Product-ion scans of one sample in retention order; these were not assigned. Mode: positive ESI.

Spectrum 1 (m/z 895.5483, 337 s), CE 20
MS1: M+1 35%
No.;mass;int
1;481.186;55
2;555.224;422
3;556.226;501
4;557.226;309
5;558.229;84
6;614.237;528
7;615.241;999
8;616.241;851
9;617.243;364
10;618.246;90
11;895.549;160

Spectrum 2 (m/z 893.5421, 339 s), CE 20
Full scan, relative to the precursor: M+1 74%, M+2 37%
No.;mass;int
1;555.224;512
2;556.226;249
3;557.226;105
4;614.236;999
5;615.240;859
6;616.243;448
7;617.242;133
8;893.532;250

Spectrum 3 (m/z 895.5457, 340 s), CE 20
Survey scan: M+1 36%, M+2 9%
No.;mass;int
1;481.182;50
2;555.223;391
3;556.222;559
4;557.228;345
5;558.227;119
6;584.212;54
7;614.233;527
8;615.239;999
9;616.240;778
10;617.220;118
11;617.245;311
12;618.250;80
13;895.534;156

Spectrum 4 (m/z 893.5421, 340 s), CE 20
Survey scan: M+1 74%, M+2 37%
No.;mass;int
1;481.183;99
2;555.225;580
3;556.230;282
4;557.202;43
5;557.220;128
6;582.212;40
7;614.235;999
8;615.242;890
9;616.248;413
10;617.235;44
11;617.258;82
12;893.545;285

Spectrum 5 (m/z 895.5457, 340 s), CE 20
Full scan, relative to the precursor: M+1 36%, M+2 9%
No.;mass;int
1;482.196;64
2;555.173;90
3;555.225;426
4;556.225;620
5;557.226;267
6;558.237;87
7;614.215;221
8;614.239;542
9;615.243;999
10;616.241;880
11;617.244;444
12;618.261;42
13;893.555;43
14;895.541;82

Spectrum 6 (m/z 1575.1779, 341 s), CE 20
No.;mass;int
1;614.237;114
2;615.235;149
3;615.253;287
4;892.522;427
5;893.542;999
6;894.489;110
7;894.549;510
8;895.543;46

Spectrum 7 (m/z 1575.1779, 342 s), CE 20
No.;mass;int
1;614.222;61
2;614.249;45
3;615.248;288
4;616.230;51
5;616.258;80
6;892.533;247
7;893.354;41
8;893.541;999
9;894.490;65
10;894.547;356
11;894.594;65
12;895.501;41
13;1575.182;166

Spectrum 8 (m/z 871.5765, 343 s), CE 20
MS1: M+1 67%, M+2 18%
No.;mass;int
1;280.272;76
2;412.421;60
3;533.260;620
4;534.251;132
5;592.259;371
6;593.279;999
7;594.274;285
8;594.295;120
9;595.304;74
10;674.673;68
11;685.609;217
12;686.622;98
13;687.624;731
14;687.652;220
15;688.604;139
16;688.646;298
17;692.616;119
18;692.661;236
19;710.661;419
20;711.645;61
21;711.668;120
22;871.577;979

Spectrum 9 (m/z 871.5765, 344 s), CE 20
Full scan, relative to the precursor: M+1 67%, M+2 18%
No.;mass;int
1;262.252;84
2;298.275;40
3;533.249;135
4;533.271;85
5;534.253;54
6;592.225;41
7;592.266;248
8;593.271;590
9;594.275;211
10;674.642;56
11;675.645;55
12;685.591;51
13;685.635;103
14;686.612;80
15;687.626;527
16;688.582;47
17;688.627;227
18;692.650;347
19;693.660;71
20;710.665;556
21;711.665;183
22;871.577;999

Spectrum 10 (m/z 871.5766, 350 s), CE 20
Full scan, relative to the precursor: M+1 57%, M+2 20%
No.;mass;int
1;262.247;38
2;280.263;88
3;299.271;100
4;338.265;32
5;533.261;349
6;534.248;103
7;534.278;85
8;590.286;59
9;592.261;192
10;592.290;84
11;593.274;763
12;594.274;220
13;685.624;60
14;687.623;332
15;688.633;200
16;692.630;94
17;692.666;249
18;693.660;74
19;710.652;239
20;710.690;109
21;711.676;150
22;871.576;999

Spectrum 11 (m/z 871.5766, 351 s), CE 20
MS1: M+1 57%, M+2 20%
No.;mass;int
1;262.242;50
2;533.251;303
3;534.076;38
4;534.255;210
5;545.373;32
6;592.252;94
7;592.279;155
8;593.273;564
9;594.280;329
10;685.610;55
11;686.633;41
12;687.593;32
13;687.635;210
14;688.624;149
15;692.634;48
16;692.671;176
17;693.681;65
18;710.661;126
19;710.695;34
20;711.640;39
21;711.678;55
22;871.569;999

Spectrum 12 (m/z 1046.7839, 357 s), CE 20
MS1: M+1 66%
No.;mass;int
1;239.238;405
2;240.237;99
3;335.254;128
4;337.271;84
5;397.251;112
6;415.266;999
7;416.255;60
8;416.278;97
9;615.504;92
10;1046.785;158

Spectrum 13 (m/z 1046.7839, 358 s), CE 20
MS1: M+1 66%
No.;mass;int
1;183.097;90
2;239.238;321
3;261.217;52
4;261.228;42
5;313.277;74
6;335.255;192
7;337.266;156
8;337.282;115
9;397.256;102
10;415.266;999
11;416.277;159
12;417.244;53
13;439.274;80
14;477.303;66
15;597.503;55
16;615.474;63
17;1046.787;178

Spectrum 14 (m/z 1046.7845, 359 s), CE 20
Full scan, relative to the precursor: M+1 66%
No.;mass;int
1;137.095;49
2;182.113;166
3;237.229;54
4;239.234;298
5;240.234;62
6;261.216;79
7;313.266;49
8;313.286;100
9;335.261;90
10;336.257;52
11;359.240;76
12;385.242;125
13;415.165;141
14;415.268;999
15;416.273;378
16;439.258;250
17;439.285;53
18;505.350;54
19;573.497;52
20;597.482;61
21;615.492;103
22;616.489;120

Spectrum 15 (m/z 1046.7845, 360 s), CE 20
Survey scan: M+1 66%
No.;mass;int
1;161.137;149
2;239.232;595
3;261.224;149
4;303.220;292
5;313.274;376
6;335.255;481
7;337.273;328
8;344.231;189
9;345.249;142
10;393.031;383
11;415.243;306
12;415.270;999
13;416.260;160
14;421.262;360
15;437.240;233
16;439.256;280
17;439.282;336
18;573.493;176
19;575.494;169
20;615.489;452
21;616.504;316
22;1046.792;942

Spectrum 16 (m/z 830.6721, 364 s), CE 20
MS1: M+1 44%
No.;mass;int
1;111.113;44
2;127.038;40
3;239.237;119
4;383.275;85
5;401.289;215
6;402.282;90
7;687.624;311
8;688.631;999
9;689.636;295

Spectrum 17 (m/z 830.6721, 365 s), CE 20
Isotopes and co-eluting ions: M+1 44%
No.;mass;int
1;127.038;74
2;239.237;72
3;383.280;54
4;395.369;53
5;401.289;260
6;402.295;53
7;687.628;313
8;688.633;999
9;689.633;228
10;690.655;45

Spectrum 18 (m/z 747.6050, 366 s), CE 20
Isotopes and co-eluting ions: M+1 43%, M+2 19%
No.;mass;int
1;107.082;247
2;109.098;256
3;109.106;153
4;119.088;123
5;123.120;302
6;147.118;123
7;151.075;578
8;152.079;142
9;163.151;104
10;175.146;92
11;184.236;133
12;189.041;336
13;203.107;315
14;217.132;92
15;228.180;131
16;230.120;122
17;273.182;104
18;277.212;109
19;322.184;116
20;469.157;282
21;597.426;146
22;747.603;999

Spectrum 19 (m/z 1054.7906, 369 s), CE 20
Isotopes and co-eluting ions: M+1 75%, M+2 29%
No.;mass;int
1;135.120;115
2;241.203;76
3;243.204;79
4;261.220;212
5;263.240;101
6;333.252;214
7;335.257;999
8;336.255;383
9;337.267;218
10;371.257;59
11;425.272;108
12;425.295;145
13;595.462;91
14;595.486;64
15;596.469;124
16;597.484;74
17;613.472;413
18;614.462;63
19;614.489;148
20;615.480;129
21;616.517;63
22;1054.785;478

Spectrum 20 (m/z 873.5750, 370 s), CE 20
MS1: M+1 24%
No.;mass;int
1;533.252;540
2;534.254;465
3;535.258;122
4;592.266;313
5;593.271;999
6;594.274;830
7;595.278;192
8;871.567;627
9;873.573;713

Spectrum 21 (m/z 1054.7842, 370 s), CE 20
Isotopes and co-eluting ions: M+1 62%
No.;mass;int
1;135.118;140
2;163.150;132
3;209.112;119
4;259.202;352
5;263.238;139
6;264.241;144
7;333.241;101
8;335.260;999
9;336.266;355
10;337.273;134
11;337.364;150
12;408.288;135
13;425.289;77
14;539.450;78
15;595.472;125
16;596.479;115
17;613.467;196
18;613.493;211
19;614.494;75
20;615.491;231
21;615.512;89
22;650.477;85

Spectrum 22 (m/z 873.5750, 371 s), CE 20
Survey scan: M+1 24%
No.;mass;int
1;533.253;569
2;534.255;433
3;535.257;114
4;592.267;300
5;593.272;999
6;594.276;806
7;595.281;181
8;871.570;731
9;873.576;773

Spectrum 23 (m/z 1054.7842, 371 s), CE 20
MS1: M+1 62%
No.;mass;int
1;131.082;124
2;149.135;125
3;159.116;132
4;175.144;186
5;263.235;330
6;324.209;217
7;335.255;999
8;336.257;344
9;337.271;423
10;338.280;201
11;389.270;285
12;425.301;125
13;426.298;201
14;499.394;337
15;595.465;323
16;596.480;125
17;597.482;138
18;613.462;897
19;614.432;132
20;721.471;151
21;759.550;134
22;1054.778;794

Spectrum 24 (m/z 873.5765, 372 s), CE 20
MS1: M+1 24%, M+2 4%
No.;mass;int
1;533.252;505
2;534.255;431
3;535.260;88
4;592.267;283
5;593.272;999
6;594.277;774
7;595.284;174
8;871.570;666
9;873.578;687

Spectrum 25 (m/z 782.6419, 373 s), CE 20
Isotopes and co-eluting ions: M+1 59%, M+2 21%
No.;mass;int
1;109.104;185
2;121.097;113
3;123.116;217
4;133.100;164
5;135.119;251
6;137.136;203
7;138.132;134
8;149.134;187
9;151.075;999
10;163.151;154
11;175.155;132
12;177.165;173
13;184.074;779
14;189.092;127
15;191.110;135
16;203.109;128
17;207.135;111
18;215.096;365
19;229.125;208
20;273.254;260
21;612.319;115
22;747.614;193

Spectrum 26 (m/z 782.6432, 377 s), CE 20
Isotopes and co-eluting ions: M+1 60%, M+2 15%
No.;mass;int
1;107.084;247
2;109.097;212
3;123.118;202
4;125.001;115
5;137.131;219
6;151.072;554
7;157.103;142
8;159.113;108
9;184.071;999
10;187.064;158
11;187.148;140
12;189.095;144
13;191.168;333
14;196.084;144
15;203.102;185
16;257.162;234
17;265.198;245
18;311.271;137
19;396.366;140
20;407.379;151
21;461.339;137
22;543.484;194

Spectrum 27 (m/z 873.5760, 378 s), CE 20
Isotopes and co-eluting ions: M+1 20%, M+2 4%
No.;mass;int
1;533.252;253
2;534.257;183
3;535.258;45
4;592.267;179
5;593.271;999
6;594.277;856
7;595.279;200
8;871.567;261
9;873.579;376

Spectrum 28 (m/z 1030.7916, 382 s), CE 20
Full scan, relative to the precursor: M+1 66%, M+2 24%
No.;mass;int
1;145.052;144
2;239.236;388
3;259.219;104
4;261.205;99
5;261.217;158
6;333.237;95
7;333.254;96
8;335.193;115
9;335.257;999
10;336.262;368
11;383.279;100
12;383.292;158
13;401.279;132
14;401.301;373
15;595.433;158
16;595.484;152
17;596.450;135
18;613.481;554
19;614.482;122
20;995.758;100
21;996.683;152
22;1030.804;258

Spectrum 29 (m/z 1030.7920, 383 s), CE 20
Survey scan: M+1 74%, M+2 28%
No.;mass;int
1;147.107;120
2;177.164;106
3;259.205;137
4;261.219;308
5;263.241;90
6;278.202;97
7;291.218;74
8;335.256;999
9;335.271;267
10;336.250;73
11;336.265;80
12;337.270;95
13;354.253;70
14;383.279;259
15;401.279;339
16;402.290;156
17;573.464;87
18;595.445;108
19;595.473;87
20;596.465;123
21;613.481;657
22;614.484;178

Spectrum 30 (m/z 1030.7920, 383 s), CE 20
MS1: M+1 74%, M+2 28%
No.;mass;int
1;109.104;97
2;127.041;249
3;221.832;115
4;239.239;276
5;261.228;204
6;313.283;87
7;317.242;85
8;333.254;263
9;335.256;999
10;336.249;201
11;337.247;116
12;369.246;90
13;383.279;253
14;384.264;88
15;401.285;447
16;577.539;266
17;595.462;407
18;613.469;269
19;613.496;93
20;614.472;146
21;614.505;94
22;615.491;102

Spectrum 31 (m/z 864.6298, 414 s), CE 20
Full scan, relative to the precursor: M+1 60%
No.;mass;int
1;107.089;59
2;121.104;120
3;149.136;84
4;182.059;62
5;206.072;42
6;219.210;54
7;264.068;674
8;265.071;112
9;266.084;999
10;267.082;135
11;268.085;95
12;388.197;45
13;414.203;101
14;491.333;50
15;502.318;41
16;510.295;50
17;524.323;56
18;591.355;41
19;621.422;163
20;661.458;46
21;714.497;45
22;727.506;46

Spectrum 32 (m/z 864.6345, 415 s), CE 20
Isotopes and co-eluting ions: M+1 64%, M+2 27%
No.;mass;int
1;109.102;61
2;111.115;59
3;123.118;49
4;137.126;44
5;147.115;51
6;149.136;138
7;206.063;86
8;264.069;927
9;265.068;176
10;266.084;999
11;267.080;156
12;277.896;74
13;320.125;56
14;320.136;93
15;332.136;46
16;457.250;65
17;531.478;90
18;591.368;74
19;661.439;59
20;720.543;60
21;723.466;46
22;864.628;358

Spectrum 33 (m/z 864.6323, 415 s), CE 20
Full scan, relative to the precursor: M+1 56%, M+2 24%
No.;mass;int
1;121.102;77
2;133.101;87
3;149.137;108
4;187.149;43
5;232.045;167
6;264.068;849
7;265.076;102
8;266.086;999
9;267.087;164
10;270.089;78
11;278.095;46
12;319.127;45
13;332.128;58
14;372.188;53
15;680.875;43
16;728.447;55
17;768.521;78
18;832.593;41
19;864.622;333

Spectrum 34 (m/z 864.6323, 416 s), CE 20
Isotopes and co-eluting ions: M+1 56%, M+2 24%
No.;mass;int
1;109.097;51
2;121.102;94
3;137.135;56
4;149.131;57
5;182.071;47
6;220.070;43
7;232.038;93
8;234.025;49
9;264.070;677
10;265.075;93
11;266.083;999
12;267.086;90
13;456.270;57
14;592.400;45
15;864.632;302

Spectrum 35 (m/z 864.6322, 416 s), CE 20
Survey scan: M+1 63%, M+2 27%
No.;mass;int
1;137.130;49
2;149.134;81
3;163.150;50
4;191.187;46
5;206.063;65
6;207.068;41
7;232.043;48
8;263.064;68
9;264.038;49
10;264.069;803
11;265.068;139
12;266.085;999
13;267.079;52
14;267.087;146
15;268.077;51
16;320.132;95
17;365.290;55
18;388.191;127
19;456.253;93
20;605.383;43
21;659.451;40
22;864.630;361

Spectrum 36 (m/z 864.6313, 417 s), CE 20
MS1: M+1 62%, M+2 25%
No.;mass;int
1;107.084;59
2;123.118;96
3;137.131;100
4;149.131;92
5;182.062;57
6;204.047;120
7;206.069;121
8;232.123;97
9;264.071;999
10;264.091;57
11;265.071;94
12;266.086;930
13;267.082;77
14;304.085;89
15;320.120;92
16;320.134;88
17;388.200;54
18;408.230;59
19;455.238;57
20;456.254;69
21;525.307;59
22;603.382;79

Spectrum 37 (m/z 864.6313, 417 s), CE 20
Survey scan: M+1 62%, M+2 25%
No.;mass;int
1;121.102;85
2;123.118;94
3;135.115;42
4;163.154;51
5;217.194;50
6;232.046;51
7;264.067;644
8;265.074;251
9;266.083;999
10;267.085;227
11;278.080;124
12;375.177;51
13;388.196;67
14;400.195;43
15;490.317;57
16;543.350;43
17;647.440;53
18;659.425;48
19;792.126;40
20;864.619;158

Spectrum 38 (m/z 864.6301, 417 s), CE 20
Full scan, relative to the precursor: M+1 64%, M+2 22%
No.;mass;int
1;107.082;46
2;107.088;56
3;119.087;56
4;135.108;124
5;173.123;79
6;182.065;71
7;204.048;58
8;204.058;78
9;232.044;107
10;264.068;999
11;265.067;149
12;265.081;86
13;266.081;807
14;266.091;404
15;267.086;68
16;320.115;42
17;321.135;55
18;388.206;77
19;524.328;44
20;571.354;140
21;599.496;61
22;646.419;49

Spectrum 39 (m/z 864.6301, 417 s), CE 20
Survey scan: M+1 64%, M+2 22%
No.;mass;int
1;109.102;99
2;121.101;135
3;124.124;64
4;137.130;231
5;149.138;83
6;175.152;91
7;232.045;110
8;253.067;78
9;264.068;999
10;265.072;160
11;266.058;107
12;266.083;980
13;267.088;181
14;268.089;97
15;288.109;66
16;306.121;100
17;359.262;69
18;387.186;69
19;517.495;64
20;579.363;68
21;592.374;71
22;604.373;73

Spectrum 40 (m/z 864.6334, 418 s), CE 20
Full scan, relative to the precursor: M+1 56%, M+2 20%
No.;mass;int
1;109.107;107
2;123.116;173
3;135.117;52
4;182.062;53
5;189.169;77
6;204.050;65
7;206.062;109
8;231.092;55
9;264.060;569
10;264.072;597
11;264.083;225
12;265.068;200
13;266.087;999
14;267.090;303
15;280.093;132
16;340.059;48
17;387.180;56
18;456.262;57
19;524.294;53
20;574.386;166
21;603.940;62
22;864.645;248

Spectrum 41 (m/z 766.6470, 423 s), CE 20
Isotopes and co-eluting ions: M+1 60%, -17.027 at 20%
No.;mass;int
1;109.106;257
2;121.100;188
3;121.107;144
4;123.117;241
5;131.084;312
6;149.134;309
7;151.075;999
8;161.135;172
9;163.146;552
10;175.152;232
11;177.169;152
12;189.091;549
13;190.099;148
14;191.109;817
15;217.129;141
16;229.194;141
17;257.150;153
18;271.176;235
19;393.283;142
20;487.344;175
21;749.635;152
22;750.650;142

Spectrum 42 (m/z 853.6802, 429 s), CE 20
No.;mass;int
1;102.978;480
2;109.093;417
3;135.117;594
4;137.137;228
5;175.146;379
6;181.027;278
7;189.083;228
8;189.129;228
9;197.083;898
10;212.143;316
11;215.142;240
12;257.094;278
13;277.138;291
14;368.179;240
15;380.104;999
16;380.168;316
17;513.193;455
18;550.390;240
19;559.438;266
20;602.544;316
21;717.442;253
22;755.439;291

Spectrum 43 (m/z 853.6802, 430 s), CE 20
No.;mass;int
1;110.894;324
2;119.090;999
3;135.104;295
4;147.118;295
5;197.089;619
6;246.084;253
7;314.280;324
8;323.162;281
9;505.370;253
10;545.517;464
11;583.437;281
12;597.471;295
13;705.452;760
14;823.671;253

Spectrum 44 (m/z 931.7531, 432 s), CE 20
No.;mass;int
1;177.097;709
2;329.253;290
3;364.004;677
4;451.184;338
5;557.171;403
6;561.222;322
7;568.698;403
8;570.251;693
9;578.195;435
10;593.217;306
11;594.293;290
12;597.200;338
13;597.222;306
14;606.218;951
15;607.230;387
16;623.740;306
17;642.221;660
18;653.184;532
19;688.614;435
20;762.855;644
21;764.422;999
22;876.653;322

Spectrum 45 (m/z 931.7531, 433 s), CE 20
No.;mass;int
1;138.144;174
2;164.154;166
3;334.248;238
4;335.250;936
5;535.230;222
6;577.737;285
7;578.228;460
8;589.233;230
9;603.521;159
10;606.207;238
11;606.234;230
12;606.755;999
13;608.232;214
14;621.226;285
15;636.193;262
16;637.167;214
17;653.249;278
18;743.596;159
19;791.700;174
20;791.890;166
21;853.754;198
22;902.578;198

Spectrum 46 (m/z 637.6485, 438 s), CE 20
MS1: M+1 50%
No.;mass;int
1;109.109;60
2;111.118;446
3;125.123;61
4;125.131;139
5;139.145;106
6;153.167;41
7;159.140;42
8;229.212;75
9;229.231;83
10;257.243;999
11;258.241;41
12;381.403;98

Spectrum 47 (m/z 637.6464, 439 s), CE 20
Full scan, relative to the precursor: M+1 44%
No.;mass;int
1;103.077;101
2;111.112;135
3;111.118;399
4;123.115;52
5;123.123;47
6;125.134;57
7;153.166;71
8;154.054;42
9;159.131;108
10;211.199;52
11;219.214;53
12;229.212;268
13;229.228;78
14;257.246;999
15;258.251;176

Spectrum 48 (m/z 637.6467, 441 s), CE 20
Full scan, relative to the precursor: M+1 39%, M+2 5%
No.;mass;int
1;103.066;44
2;103.076;66
3;111.119;999
4;112.121;63
5;121.105;130
6;125.129;196
7;125.136;70
8;131.087;59
9;139.143;178
10;139.151;60
11;183.209;68
12;219.172;93
13;229.213;202
14;229.225;198
15;239.240;66
16;251.269;58
17;257.252;830
18;258.244;159
19;259.244;54
20;293.215;47
21;343.870;133
22;471.657;138

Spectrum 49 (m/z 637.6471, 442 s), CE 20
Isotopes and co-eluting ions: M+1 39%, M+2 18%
No.;mass;int
1;103.083;115
2;109.100;80
3;109.112;72
4;111.110;92
5;111.123;127
6;125.125;129
7;125.138;366
8;139.146;191
9;170.115;87
10;213.190;87
11;229.208;381
12;229.220;206
13;229.229;67
14;230.221;270
15;257.232;250
16;257.249;999
17;258.250;80
18;266.999;107
19;381.411;111
20;382.402;410
21;409.455;95
22;442.307;76

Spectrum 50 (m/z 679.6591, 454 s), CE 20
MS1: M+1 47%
No.;mass;int
1;103.080;167
2;123.120;115
3;153.133;143
4;177.168;113
5;179.176;128
6;199.165;143
7;229.218;177
8;255.233;136
9;257.236;117
10;257.251;219
11;297.290;100
12;340.343;109
13;377.363;293
14;377.382;145
15;387.394;139
16;405.388;206
17;405.404;734
18;405.421;407
19;406.406;119
20;415.437;190
21;433.438;999
22;661.377;567

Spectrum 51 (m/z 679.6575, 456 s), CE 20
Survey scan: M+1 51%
No.;mass;int
1;109.104;132
2;110.101;114
3;150.140;210
4;157.116;309
5;167.141;153
6;183.213;96
7;185.156;162
8;191.185;81
9;219.209;96
10;229.227;129
11;239.247;77
12;257.251;145
13;269.251;120
14;286.286;112
15;377.366;75
16;387.406;81
17;405.372;326
18;405.395;153
19;405.419;264
20;415.428;166
21;433.440;999
22;434.444;77

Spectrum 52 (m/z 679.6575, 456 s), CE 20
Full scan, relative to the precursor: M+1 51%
No.;mass;int
1;109.104;264
2;121.099;343
3;139.109;278
4;167.144;204
5;219.224;236
6;228.140;329
7;229.201;292
8;229.214;535
9;229.228;352
10;230.221;213
11;237.219;464
12;257.252;204
13;387.383;362
14;387.422;301
15;388.823;218
16;405.395;297
17;405.412;570
18;412.800;274
19;433.423;223
20;433.442;822
21;433.459;999
22;434.443;376

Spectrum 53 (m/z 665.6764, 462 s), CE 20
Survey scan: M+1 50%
No.;mass;int
1;103.079;147
2;111.118;657
3;111.130;249
4;112.121;136
5;123.122;86
6;125.120;627
7;125.135;256
8;139.156;123
9;153.172;73
10;159.141;103
11;183.213;127
12;196.216;67
13;201.193;78
14;211.240;140
15;229.211;73
16;257.213;118
17;257.253;999
18;258.250;381
19;285.275;991
20;286.283;121
21;293.317;73
22;647.686;99

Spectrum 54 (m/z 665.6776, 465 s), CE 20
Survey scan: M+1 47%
No.;mass;int
1;103.073;111
2;111.103;174
3;111.120;423
4;112.121;68
5;125.131;339
6;149.125;74
7;153.163;43
8;173.155;46
9;181.171;62
10;181.201;55
11;196.203;58
12;229.215;183
13;257.249;999
14;258.246;369
15;285.275;53
16;286.841;139
17;382.417;51
18;409.442;55
19;409.461;65
20;551.467;51

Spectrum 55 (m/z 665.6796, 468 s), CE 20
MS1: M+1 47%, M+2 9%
No.;mass;int
1;103.076;107
2;109.097;61
3;111.114;119
4;111.121;65
5;117.096;43
6;123.117;65
7;125.131;104
8;131.106;45
9;229.204;54
10;229.219;400
11;257.244;999
12;257.265;85
13;285.273;54
14;409.430;72
15;444.818;128
16;647.663;40

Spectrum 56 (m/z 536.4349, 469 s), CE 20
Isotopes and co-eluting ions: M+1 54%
No.;mass;int
1;119.081;636
2;119.087;999
3;123.120;906
4;131.088;492
5;133.099;547
6;137.133;400
7;145.104;705
8;157.105;791
9;161.130;652
10;171.119;803
11;172.124;476
12;173.130;841
13;177.164;480
14;185.135;783
15;187.149;464
16;195.122;393
17;199.161;980
18;201.170;440
19;209.132;571
20;211.146;425
21;444.385;774
22;536.436;460

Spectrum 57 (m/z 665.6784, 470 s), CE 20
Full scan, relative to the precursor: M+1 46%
No.;mass;int
1;111.114;95
2;111.124;210
3;125.138;93
4;131.107;61
5;136.949;47
6;139.150;56
7;149.129;52
8;151.080;90
9;182.202;47
10;187.151;172
11;189.164;140
12;197.224;68
13;199.153;70
14;211.205;77
15;211.244;72
16;229.205;99
17;229.217;230
18;239.234;156
19;239.251;50
20;257.242;999
21;258.254;95
22;273.254;56

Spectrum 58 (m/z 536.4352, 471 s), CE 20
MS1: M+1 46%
No.;mass;int
1;105.072;480
2;107.083;423
3;109.100;345
4;119.084;375
5;120.090;313
6;121.103;475
7;131.087;321
8;133.111;318
9;145.103;318
10;147.122;400
11;157.102;828
12;159.120;533
13;171.119;593
14;173.129;487
15;183.117;454
16;185.132;543
17;197.132;809
18;209.129;366
19;253.199;379
20;444.345;545
21;444.379;999
22;445.380;303

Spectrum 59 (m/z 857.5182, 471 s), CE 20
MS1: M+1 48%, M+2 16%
No.;mass;int
1;244.038;11
2;246.033;14
3;310.014;7
4;314.050;14
5;314.098;17
6;382.163;10
7;559.451;27
8;855.518;160
9;857.517;999

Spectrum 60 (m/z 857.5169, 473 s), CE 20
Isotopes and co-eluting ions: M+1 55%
No.;mass;int
1;244.041;15
2;246.036;14
3;246.049;17
4;271.174;13
5;312.010;9
6;314.095;9
7;445.108;25
8;840.116;8
9;853.423;12
10;855.514;196
11;857.523;999

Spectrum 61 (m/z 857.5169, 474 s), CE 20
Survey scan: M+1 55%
No.;mass;int
1;203.101;9
2;244.037;7
3;246.017;7
4;246.041;44
5;310.021;9
6;312.006;15
7;314.078;10
8;314.103;7
9;380.159;21
10;772.624;9
11;855.448;9
12;855.521;148
13;857.517;999

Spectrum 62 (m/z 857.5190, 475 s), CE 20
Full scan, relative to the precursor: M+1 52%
No.;mass;int
1;162.110;8
2;177.979;10
3;244.036;12
4;245.030;22
5;246.028;14
6;246.042;46
7;312.009;15
8;312.074;21
9;312.099;25
10;313.012;8
11;313.095;10
12;314.098;8
13;381.063;9
14;381.173;10
15;528.222;29
16;771.587;6
17;854.598;9
18;855.393;13
19;855.479;37
20;855.508;61
21;855.545;74
22;857.521;999

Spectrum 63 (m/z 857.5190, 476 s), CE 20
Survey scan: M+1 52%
No.;mass;int
1;109.107;5
2;175.981;9
3;188.146;6
4;244.026;33
5;245.047;6
6;246.043;54
7;310.017;17
8;312.086;26
9;384.184;6
10;447.145;5
11;449.147;5
12;517.143;31
13;525.366;5
14;566.553;5
15;582.975;21
16;720.474;8
17;840.559;6
18;854.892;9
19;855.518;112
20;857.523;999

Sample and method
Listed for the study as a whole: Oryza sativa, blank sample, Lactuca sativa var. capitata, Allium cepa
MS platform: Waters Xevo G2 Q-Tof
Sample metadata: tissue: leaf, stem; cultivar: Hime tougan; growth med: soil (promix and vermiculite); organism: Benincasa hispida
Project: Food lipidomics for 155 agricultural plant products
